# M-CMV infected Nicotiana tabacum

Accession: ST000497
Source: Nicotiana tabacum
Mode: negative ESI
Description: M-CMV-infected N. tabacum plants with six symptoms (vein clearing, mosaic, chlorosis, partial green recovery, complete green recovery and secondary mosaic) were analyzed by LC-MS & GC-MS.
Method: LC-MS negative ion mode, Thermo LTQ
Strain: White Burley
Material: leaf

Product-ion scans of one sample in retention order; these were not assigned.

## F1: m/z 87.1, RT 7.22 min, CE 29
S [> 20 %]: m/z 86.7
W [≤ 5 %]: m/z 85.9

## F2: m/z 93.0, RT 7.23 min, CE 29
S [> 20 %]: m/z 92.8
W [≤ 5 %]: m/z 73.0,58.9

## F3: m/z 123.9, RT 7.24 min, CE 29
S [> 20 %]: m/z 61.7,79.7,123.8
M [5–20 %]: m/z 79.0,104.9,103.9
W [≤ 5 %]: m/z 59.8,92.0,96.9,80.6

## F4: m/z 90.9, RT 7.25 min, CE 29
S [> 20 %]: m/z 90.7
W [≤ 5 %]: m/z 88.8,59.9

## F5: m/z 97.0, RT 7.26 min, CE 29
S [> 20 %]: m/z 96.9
W [≤ 5 %]: m/z 52.7

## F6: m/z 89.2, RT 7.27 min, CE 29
S [> 20 %]: m/z 88.8
W [≤ 5 %]: m/z 74.9

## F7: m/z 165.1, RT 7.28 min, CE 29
S [> 20 %]: m/z 137.0,101.9,120.9,148.9,165.0,136.1,132.9,146.8,73.8
M [5–20 %]: m/z 134.0,74.6,122.0,119.9,103.0,60.8,92.7,100.8,118.9,59.6,75.9,135.1,99.9,149.9,105.9,138.0,72.8,91.7
W [≤ 5 %]: m/z 86.9

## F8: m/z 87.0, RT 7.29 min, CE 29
S [> 20 %]: m/z 86.7
M [5–20 %]: m/z 85.9

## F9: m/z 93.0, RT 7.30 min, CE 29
S [> 20 %]: m/z 92.9
M [5–20 %]: m/z 91.9

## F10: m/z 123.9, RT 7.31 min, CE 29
S [> 20 %]: m/z 61.7,123.7,79.8
M [5–20 %]: m/z 79.1,104.8,103.9
W [≤ 5 %]: m/z 59.7,91.6,105.7,92.7,60.5,58.9,95.0,93.8

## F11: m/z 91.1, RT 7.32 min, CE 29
S [> 20 %]: m/z 90.8
W [≤ 5 %]: m/z 89.0,59.0

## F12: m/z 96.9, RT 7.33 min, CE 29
S [> 20 %]: m/z 96.8
W [≤ 5 %]: m/z 52.7

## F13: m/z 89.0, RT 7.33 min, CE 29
S [> 20 %]: m/z 88.9
M [5–20 %]: m/z 87.9

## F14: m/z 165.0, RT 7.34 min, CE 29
S [> 20 %]: m/z 137.0,120.9,148.8,101.9,164.9,135.9,132.9
M [5–20 %]: m/z 100.9,147.0,73.8,135.0,149.8,102.8,134.0,118.9,117.9,92.8,75.9,59.8,74.7,99.7,120.0,115.9,144.9,121.8,91.7,86.8
W [≤ 5 %]: m/z 114.9

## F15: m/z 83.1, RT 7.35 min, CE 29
S [> 20 %]: m/z 82.9
W [≤ 5 %]: m/z 82.0

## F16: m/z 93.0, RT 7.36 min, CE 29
S [> 20 %]: m/z 92.8
M [5–20 %]: m/z 91.8

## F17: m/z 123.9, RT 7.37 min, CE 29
S [> 20 %]: m/z 61.8,79.8,123.8
M [5–20 %]: m/z 79.0,105.7,104.8
W [≤ 5 %]: m/z 59.8,91.8,103.9,90.9,96.9,92.8

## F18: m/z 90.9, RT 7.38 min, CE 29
S [> 20 %]: m/z 90.8
W [≤ 5 %]: m/z 88.8,74.9,72.9

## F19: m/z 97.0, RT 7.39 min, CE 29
S [> 20 %]: m/z 96.8
W [≤ 5 %]: m/z 52.7

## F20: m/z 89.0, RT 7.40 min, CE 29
S [> 20 %]: m/z 88.7
W [≤ 5 %]: m/z 58.9

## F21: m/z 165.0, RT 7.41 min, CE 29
S [> 20 %]: m/z 101.9,137.0,121.0,148.9,135.9,164.9,73.8,92.8,133.0,102.8
M [5–20 %]: m/z 146.8,74.8,100.9,60.8,148.2,86.6,91.7,138.0,59.7,145.6,134.0,99.7,120.1,75.7,76.9,84.9,61.9,149.8

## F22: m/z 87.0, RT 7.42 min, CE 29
S [> 20 %]: m/z 86.8

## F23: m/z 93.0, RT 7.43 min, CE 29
S [> 20 %]: m/z 92.7
W [≤ 5 %]: m/z 59.9

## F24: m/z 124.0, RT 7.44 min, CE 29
S [> 20 %]: m/z 61.7,123.9,79.7
M [5–20 %]: m/z 79.1,104.8,59.8,91.7,103.9
W [≤ 5 %]: m/z 106.0,68.8,88.9,63.0,80.7,70.9

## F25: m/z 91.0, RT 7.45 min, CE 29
S [> 20 %]: m/z 90.9,90.2

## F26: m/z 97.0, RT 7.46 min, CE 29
S [> 20 %]: m/z 96.7
W [≤ 5 %]: m/z 52.7

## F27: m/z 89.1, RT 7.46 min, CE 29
S [> 20 %]: m/z 88.9
M [5–20 %]: m/z 87.8

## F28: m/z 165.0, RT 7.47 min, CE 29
S [> 20 %]: m/z 136.9,101.9,120.9,148.9,165.0,132.9,135.9,73.8
M [5–20 %]: m/z 147.0,74.8,135.0,91.0,100.8,102.9,121.9,92.8,119.9,104.0,133.9,131.8,119.0,60.8,146.0,75.8,149.7,118.0
W [≤ 5 %]: m/z 147.9,104.8

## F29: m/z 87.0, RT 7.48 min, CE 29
S [> 20 %]: m/z 86.7
M [5–20 %]: m/z 85.9

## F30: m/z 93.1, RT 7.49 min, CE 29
S [> 20 %]: m/z 92.7
W [≤ 5 %]: m/z 60.9

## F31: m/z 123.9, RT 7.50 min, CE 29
S [> 20 %]: m/z 61.7,79.5,123.9
M [5–20 %]: m/z 104.9,103.9,91.9
W [≤ 5 %]: m/z 105.9,92.9,96.9,70.8,59.9
